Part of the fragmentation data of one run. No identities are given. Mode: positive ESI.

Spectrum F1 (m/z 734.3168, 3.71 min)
159.089 18
178.062 8
181.042 8
187.098 10
190.052 10
208.059 10
213.123 100
214.127 13
263.149 8
359.136 8

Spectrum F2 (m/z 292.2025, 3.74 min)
91.054 8
119.050 29
147.045 100
148.047 10
204.101 17

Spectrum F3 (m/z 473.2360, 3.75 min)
116.070 18
120.082 30
145.030 6
177.051 15
183.117 9
187.145 100
212.095 7
213.124 8
215.138 34
263.140 28

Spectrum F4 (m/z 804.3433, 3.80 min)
120.080 11
177.054 18
193.086 11
207.064 19
309.106 13
331.078 11
768.335 13
786.335 13
787.337 13
804.339 100

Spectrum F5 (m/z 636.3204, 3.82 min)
116.069 31
120.081 27
263.138 100
265.153 44
279.133 37
293.147 35
295.165 60
313.174 45
323.158 41
331.184 31

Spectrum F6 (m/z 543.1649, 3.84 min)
109.027 5
146.060 100
147.060 14
162.053 11
174.056 18
177.058 4
184.152 4
192.063 16
208.061 4
211.143 6

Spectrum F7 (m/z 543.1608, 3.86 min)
146.061 100
147.062 20
162.056 15
174.056 28
177.055 11
190.050 6
192.065 11
244.230 7
380.242 16
381.244 8

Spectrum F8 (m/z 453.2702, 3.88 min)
104.105 24
116.070 40
147.043 18
162.055 19
163.051 15
184.075 100
197.129 29
204.103 32
227.140 20
306.218 17

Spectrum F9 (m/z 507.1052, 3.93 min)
145.032 5
177.055 7
228.047 100
229.051 25
230.038 7
256.044 37
274.053 7
331.077 9
416.263 11
504.275 5

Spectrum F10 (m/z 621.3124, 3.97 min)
218.103 47
263.139 21
331.184 36
393.972 25
413.975 19
455.987 21
475.991 26
477.990 32
540.006 100
558.016 28

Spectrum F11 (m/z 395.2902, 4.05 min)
84.081 10
91.055 9
119.048 8
130.062 8
135.043 15
145.029 9
147.044 100
148.046 11
163.039 57
175.077 7

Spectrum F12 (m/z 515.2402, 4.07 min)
136.074 4
145.028 29
162.053 7
177.055 100
178.056 19
205.089 5
271.058 8
304.160 5
321.184 5
339.196 5

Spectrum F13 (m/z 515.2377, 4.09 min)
145.026 25
159.113 9
162.057 9
163.112 7
177.055 100
178.060 9
205.086 10
271.061 21
321.183 11
462.276 7

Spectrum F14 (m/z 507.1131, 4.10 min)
86.099 12
120.082 36
168.134 19
177.050 11
187.145 9
215.134 10
228.048 14
315.052 11
331.078 100
332.086 22

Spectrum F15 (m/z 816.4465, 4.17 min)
169.132 13
177.052 37
229.154 30
291.085 17
331.082 100
332.081 26
425.274 26
489.232 20
507.120 14
588.308 13

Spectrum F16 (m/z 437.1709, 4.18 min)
147.044 15
204.104 8
318.058 6
334.073 7
349.071 15
366.101 9
378.101 100
379.101 27
420.143 24
421.139 6

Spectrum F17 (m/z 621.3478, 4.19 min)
311.177 13
393.972 16
413.976 13
415.970 14
455.991 19
475.994 24
477.988 41
540.006 100
541.004 11
558.019 28

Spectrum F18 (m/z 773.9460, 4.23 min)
126.019 6
337.253 3
462.267 25
463.269 6
480.277 100
481.281 28
482.279 11
498.289 24
499.291 9
516.301 8

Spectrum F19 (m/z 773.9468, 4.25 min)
126.020 4
337.252 4
462.269 21
463.267 7
480.279 100
481.282 29
482.279 7
498.292 22
499.290 8
516.297 7

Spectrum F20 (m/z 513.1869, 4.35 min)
126.021 27
145.029 33
177.055 100
199.153 9
208.063 10
209.131 11
227.144 12
319.240 10
337.254 23
462.267 13

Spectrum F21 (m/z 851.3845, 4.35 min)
177.055 100
178.059 13
235.144 31
265.154 84
266.158 12
291.135 11
411.191 52
412.192 14
441.200 48
442.207 13

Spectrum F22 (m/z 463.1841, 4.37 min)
120.084 13
145.027 27
156.078 11
172.134 22
177.054 37
185.132 13
197.136 9
248.131 13
263.146 13
463.188 100

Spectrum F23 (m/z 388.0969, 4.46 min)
119.052 14
130.073 6
144.082 8
147.045 15
147.115 7
177.058 6
182.060 9
228.045 100
229.048 19
230.044 10

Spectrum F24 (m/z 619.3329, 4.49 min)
250.108 46
363.190 32
391.182 16
393.966 21
415.974 17
455.982 22
475.989 15
477.987 48
540.008 100
558.017 34

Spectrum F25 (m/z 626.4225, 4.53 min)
198.128 14
215.141 12
216.138 19
227.176 25
286.179 18
298.209 17
513.340 12
623.034 100
624.032 41
626.421 25

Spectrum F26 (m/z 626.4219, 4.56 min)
177.052 7
209.081 8
216.135 12
227.166 8
298.216 8
541.009 19
622.023 8
623.029 100
624.034 20
626.423 14

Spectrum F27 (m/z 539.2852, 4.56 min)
148.004 100
149.004 10
199.146 9
395.255 38
413.263 46
484.254 54
485.255 10
502.263 28
503.261 10
520.266 8

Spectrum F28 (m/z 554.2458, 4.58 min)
127.031 6
191.067 6
196.126 6
208.058 7
269.119 7
283.107 6
536.192 6
536.247 15
537.251 10
554.246 100

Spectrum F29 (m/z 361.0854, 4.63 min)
182.061 14
194.059 7
228.048 100
229.051 15
230.038 3

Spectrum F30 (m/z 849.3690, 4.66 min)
177.055 100
323.094 38
326.233 18
411.203 15
412.197 14
413.271 53
439.184 83
440.188 19
585.225 37
615.236 33

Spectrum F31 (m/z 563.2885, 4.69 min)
145.030 12
177.055 100
178.058 8
181.135 10
225.157 47
226.165 11
229.135 7
253.156 21
263.138 13
273.162 15

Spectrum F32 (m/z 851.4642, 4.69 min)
147.046 32
177.054 100
207.062 13
282.182 22
413.277 56
414.283 16
439.189 82
440.201 26
585.208 13
851.457 14

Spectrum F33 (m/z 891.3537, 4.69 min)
177.054 100
178.056 13
207.065 22
291.134 58
381.135 13
413.111 12
415.139 15
439.180 13
565.208 13
579.187 12

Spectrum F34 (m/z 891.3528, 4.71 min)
177.055 100
181.047 16
207.063 14
291.134 58
292.139 15
381.133 19
387.138 20
433.157 14
439.189 17
609.185 14

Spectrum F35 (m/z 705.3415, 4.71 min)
116.072 7
126.021 13
162.053 31
177.055 8
190.049 40
208.059 100
209.066 14
331.083 6
462.265 6
480.275 8

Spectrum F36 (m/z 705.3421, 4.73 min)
162.054 39
175.042 14
184.073 12
190.051 47
208.060 100
209.060 12
331.088 25
332.095 11
462.267 17
480.278 14

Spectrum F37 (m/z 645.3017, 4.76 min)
147.044 29
177.054 100
181.051 26
191.072 27
234.112 53
322.209 46
468.250 27
480.243 21
498.261 86
499.260 29

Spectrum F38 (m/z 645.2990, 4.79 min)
147.042 26
177.056 100
178.057 24
204.102 19
234.108 28
248.127 17
322.218 18
468.251 30
480.256 16
498.259 62

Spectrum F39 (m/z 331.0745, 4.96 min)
120.078 6
166.066 8
167.068 6
182.060 26
184.071 7
194.059 17
200.054 6
228.048 100
229.053 15
315.057 6

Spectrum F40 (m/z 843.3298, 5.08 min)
175.043 7
177.054 100
178.055 19
209.081 10
335.089 8
353.097 15
354.111 8
367.120 34
407.163 12
439.180 10

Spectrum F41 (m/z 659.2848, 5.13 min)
145.028 16
165.092 35
177.055 100
178.055 9
191.099 8
207.061 12
291.125 13
325.111 10
427.369 9
483.306 16

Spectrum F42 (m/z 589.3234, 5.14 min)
177.054 17
218.156 23
220.095 100
222.063 12
230.155 11
263.137 13
267.159 12
289.150 11
293.079 11
325.110 11

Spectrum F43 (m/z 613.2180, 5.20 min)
109.103 6
145.029 29
165.091 6
177.055 100
178.056 19
187.145 5
275.107 6
420.144 7
437.172 18
438.174 7

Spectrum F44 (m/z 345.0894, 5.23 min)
153.101 5
166.064 7
167.071 4
182.058 12
183.059 6
194.057 11
228.048 100
229.015 5
229.053 13
230.044 12

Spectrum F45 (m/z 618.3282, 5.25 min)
120.082 40
165.090 20
263.143 21
328.200 54
356.192 28
413.972 29
455.989 36
477.994 41
540.014 100
558.018 35

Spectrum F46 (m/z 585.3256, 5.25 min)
86.100 9
116.071 12
147.042 11
156.076 10
216.103 77
217.102 11
284.164 11
329.185 100
330.188 13
375.168 9

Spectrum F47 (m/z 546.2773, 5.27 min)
85.028 31
110.071 17
116.073 20
123.043 85
147.043 16
277.215 17
305.210 100
407.238 27
466.314 75
467.321 29

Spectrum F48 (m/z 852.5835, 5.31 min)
229.155 4
359.229 4
361.284 45
362.286 9
365.319 5
379.294 100
380.296 20

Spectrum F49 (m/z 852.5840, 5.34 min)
344.257 4
359.234 4
361.285 55
362.287 12
365.316 5
379.294 100
380.297 25

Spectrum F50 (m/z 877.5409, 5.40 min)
135.117 6
136.073 5
177.056 12
215.148 6
289.129 6
361.283 51
362.289 10
365.311 7
379.293 100
380.298 40

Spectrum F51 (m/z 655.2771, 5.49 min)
116.075 6
119.083 9
165.095 7
177.054 9
184.075 7
201.163 6
232.176 5
298.142 6
461.269 6
655.278 100

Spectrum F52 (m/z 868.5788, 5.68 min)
177.054 5
346.277 4
363.300 43
364.303 15
367.328 4
379.291 3
381.310 100
382.310 21
385.350 4
510.261 8

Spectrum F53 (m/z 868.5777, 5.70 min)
163.074 7
346.271 17
363.303 47
364.306 22
367.331 8
379.284 7
381.308 100
382.313 27
385.340 19
511.259 7

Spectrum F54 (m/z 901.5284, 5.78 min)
147.113 5
401.287 5
452.224 4
452.258 5
567.320 10
568.326 5
589.232 8
589.298 100
590.300 29
591.296 3

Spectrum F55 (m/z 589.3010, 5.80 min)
133.102 11
141.019 12
197.120 13
213.164 11
379.169 23
417.345 11
446.245 38
492.235 18
493.246 11
589.301 100

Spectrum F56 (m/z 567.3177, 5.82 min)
116.070 6
151.077 19
191.107 6
198.091 67
199.097 11
205.077 5
205.124 5
226.087 100
227.091 14
339.169 16

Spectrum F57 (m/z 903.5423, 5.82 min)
177.054 6
183.147 9
217.135 15
245.144 6
312.195 6
589.219 8
589.303 100
590.308 45
591.270 5
591.306 12

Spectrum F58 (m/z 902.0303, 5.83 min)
147.114 7
209.084 6
217.138 8
245.130 10
527.230 7
567.315 11
589.298 100
590.309 21
591.310 6
902.020 7

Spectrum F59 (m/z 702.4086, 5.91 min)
116.070 4
135.119 5
215.134 4
229.155 10
287.175 15
333.180 100
334.188 19
335.188 6
474.258 8
587.338 5

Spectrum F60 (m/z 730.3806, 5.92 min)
126.024 40
151.075 100
175.076 26
175.113 18
191.107 29
217.087 15
247.097 17
291.085 23
404.286 16
429.334 26

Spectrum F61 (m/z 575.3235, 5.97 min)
116.073 12
158.098 11
172.115 11
206.101 12
271.181 100
272.186 13
299.179 42
319.180 23
399.255 18
400.263 10

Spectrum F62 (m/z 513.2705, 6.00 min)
123.044 100
137.060 11
147.043 36
163.077 11
217.049 5
277.214 9
305.209 59
306.214 12
329.210 8
381.205 7

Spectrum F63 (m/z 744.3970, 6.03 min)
119.083 7
126.022 13
135.081 10
165.091 100
166.095 16
291.266 13
334.208 13
404.285 10
416.287 52
437.196 16

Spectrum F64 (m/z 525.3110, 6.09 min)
86.100 5
139.087 4
176.115 4
184.075 100
185.083 29
227.164 5
269.168 37
270.173 5
297.162 14
412.227 4

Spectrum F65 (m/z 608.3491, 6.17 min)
151.073 15
165.089 100
185.121 8
205.106 13
205.121 12
299.172 10
427.367 9
430.293 11
431.297 9
557.348 12

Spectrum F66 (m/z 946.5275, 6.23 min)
263.138 100
315.169 62
412.221 65
428.254 45
462.238 90
525.304 56
569.331 79
577.302 95
716.401 76
831.464 69

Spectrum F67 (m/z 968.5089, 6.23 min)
143.111 3
199.177 3
265.215 3
309.242 3
400.283 4
518.336 3
555.294 3
595.299 3
924.486 3
968.513 100

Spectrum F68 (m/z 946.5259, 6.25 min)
263.137 89
315.169 55
412.221 57
428.251 52
462.236 100
463.241 44
541.333 46
569.327 60
577.301 64
716.399 80

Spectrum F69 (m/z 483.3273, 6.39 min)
104.107 24
124.999 10
184.073 100
185.078 8
299.252 5
308.294 23
309.297 7

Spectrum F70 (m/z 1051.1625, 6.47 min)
104.111 11
313.267 7
326.237 6
478.314 6
520.338 65
521.339 33
542.321 100
543.324 14
1039.661 11
1049.641 7

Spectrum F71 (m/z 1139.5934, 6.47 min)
104.110 5
184.075 7
520.341 100
521.344 22
522.350 4
542.322 21
543.322 4

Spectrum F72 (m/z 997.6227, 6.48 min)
104.108 15
184.074 7
339.279 4
424.304 4
483.260 4
484.244 4
520.337 100
521.343 8
542.317 20
543.323 12

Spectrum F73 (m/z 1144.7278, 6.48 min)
104.106 7
184.074 5
520.342 100
521.343 31
522.342 8
542.333 10
543.319 6

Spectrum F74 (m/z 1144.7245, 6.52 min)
104.108 9
184.070 5
502.340 4
520.338 100
521.339 29
522.344 11
542.320 12
543.325 4

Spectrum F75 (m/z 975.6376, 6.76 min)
104.108 11
184.072 22
282.260 4
393.259 7
438.258 5
478.341 7
496.337 100
497.342 35
518.321 9
972.203 5

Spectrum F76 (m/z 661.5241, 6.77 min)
135.117 5
159.118 6
173.120 7
243.211 11
261.220 21
279.231 100
280.233 21
297.243 21
329.272 7
485.356 7

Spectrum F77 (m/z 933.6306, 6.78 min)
104.103 11
184.071 19
203.181 7
438.306 17
439.288 7
478.335 8
496.341 100
497.344 46
498.316 6
498.351 5

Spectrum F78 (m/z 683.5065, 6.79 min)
146.093 1
147.113 1
161.135 1
252.062 1
262.223 1
280.234 2
355.180 1
505.342 1
681.490 1
683.505 100

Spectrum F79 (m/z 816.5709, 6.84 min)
104.107 43
485.263 33
486.268 9
544.338 100
545.341 26
546.353 7

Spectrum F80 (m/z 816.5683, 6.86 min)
104.107 39
184.073 7
459.242 7
485.264 41
486.265 16
518.321 5
522.343 5
544.336 100
545.343 18
812.537 5

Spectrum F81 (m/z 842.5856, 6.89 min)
104.107 38
485.261 38
486.267 10
522.347 3
544.336 100
545.341 33
546.347 7

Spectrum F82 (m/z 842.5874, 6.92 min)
86.097 4
104.106 36
105.109 7
455.271 4
485.263 43
486.270 8
522.357 7
544.332 100
545.337 36
546.333 8

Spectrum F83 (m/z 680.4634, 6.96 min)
84.079 7
139.118 6
147.099 6
179.072 7
279.247 8
351.209 7
351.252 10
379.317 6
402.253 6
680.461 100

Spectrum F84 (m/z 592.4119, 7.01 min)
109.113 58
147.121 61
187.162 64
195.107 86
199.018 100
233.163 61
367.329 85
379.340 97
399.364 58
415.330 73

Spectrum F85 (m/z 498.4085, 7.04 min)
89.060 59
90.066 12
104.100 13
117.090 9
124.996 11
133.079 46
177.101 10
184.073 100
199.203 9
283.184 8

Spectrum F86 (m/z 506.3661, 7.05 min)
86.093 10
104.105 33
124.995 21
166.068 8
181.027 26
184.074 84
240.119 7
503.269 11
503.364 100
504.365 50

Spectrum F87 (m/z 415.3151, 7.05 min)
95.081 70
98.983 71
105.067 40
109.084 40
123.119 54
154.998 44
177.089 100
190.166 44
191.096 67
209.129 39

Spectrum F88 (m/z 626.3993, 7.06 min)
137.061 21
141.019 11
163.075 14
177.090 100
177.163 12
191.105 31
277.070 26
415.314 24
447.279 13
623.030 36

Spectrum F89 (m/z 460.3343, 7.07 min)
85.026 11
107.050 9
240.094 12
253.219 13
254.848 10
301.241 12
364.252 10
420.401 10
458.334 10
460.331 100

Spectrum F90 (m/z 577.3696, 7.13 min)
137.059 100
161.058 32
163.073 15
177.090 47
191.108 32
203.069 13
233.077 10
277.075 19
279.089 11
466.350 20

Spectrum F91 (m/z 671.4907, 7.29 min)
109.103 4
211.138 5
319.229 100
320.229 30
321.240 6
322.247 4
375.257 31
376.256 5
377.251 6
669.416 5

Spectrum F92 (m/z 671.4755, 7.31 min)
151.076 6
179.132 3
319.225 100
320.229 19
375.252 30
376.252 6

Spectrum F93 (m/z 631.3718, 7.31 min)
147.115 6
151.076 14
152.083 11
181.011 8
189.123 6
192.114 6
199.021 14
284.173 7
455.353 100
456.345 22

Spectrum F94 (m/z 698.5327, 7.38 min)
346.271 100
347.222 9
347.270 24
375.252 20
376.252 6

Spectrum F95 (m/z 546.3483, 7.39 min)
86.095 21
104.108 84
146.982 55
184.074 13
341.266 12
341.306 50
342.325 10
487.277 100
488.292 30
489.297 12

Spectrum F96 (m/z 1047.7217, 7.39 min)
104.108 14
184.070 11
466.331 4
524.365 100
525.381 32
526.377 15
538.373 7
546.338 5
546.376 8
627.472 4

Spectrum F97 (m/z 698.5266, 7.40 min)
346.275 100
347.223 22
347.272 24
348.219 7
349.224 7
375.251 39
376.243 7
695.523 4

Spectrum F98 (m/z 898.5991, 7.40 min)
104.111 32
120.068 7
487.239 17
487.297 17
488.309 12
546.330 84
546.373 100
547.325 16
547.388 37
548.325 10

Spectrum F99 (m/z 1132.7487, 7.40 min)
104.110 11
506.373 8
524.324 36
524.390 100
525.330 11
525.395 20
526.403 7
546.287 9
546.331 6
546.372 18

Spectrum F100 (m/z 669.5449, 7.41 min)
107.089 10
130.088 7
149.138 7
184.068 8
344.225 13
346.281 100
347.223 13
347.280 21
348.233 8
622.066 7

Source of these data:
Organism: Mus musculus
Acquired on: maXis
Preparation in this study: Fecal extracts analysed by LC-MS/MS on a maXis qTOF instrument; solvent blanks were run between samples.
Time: 48 hours
Material: feces
Method: maXis qTOF, LC-MS/MS
Treatment: antibiotics (ampicillin, vancomycin, neomycin, metronidazole) and bile acid gavage
Project: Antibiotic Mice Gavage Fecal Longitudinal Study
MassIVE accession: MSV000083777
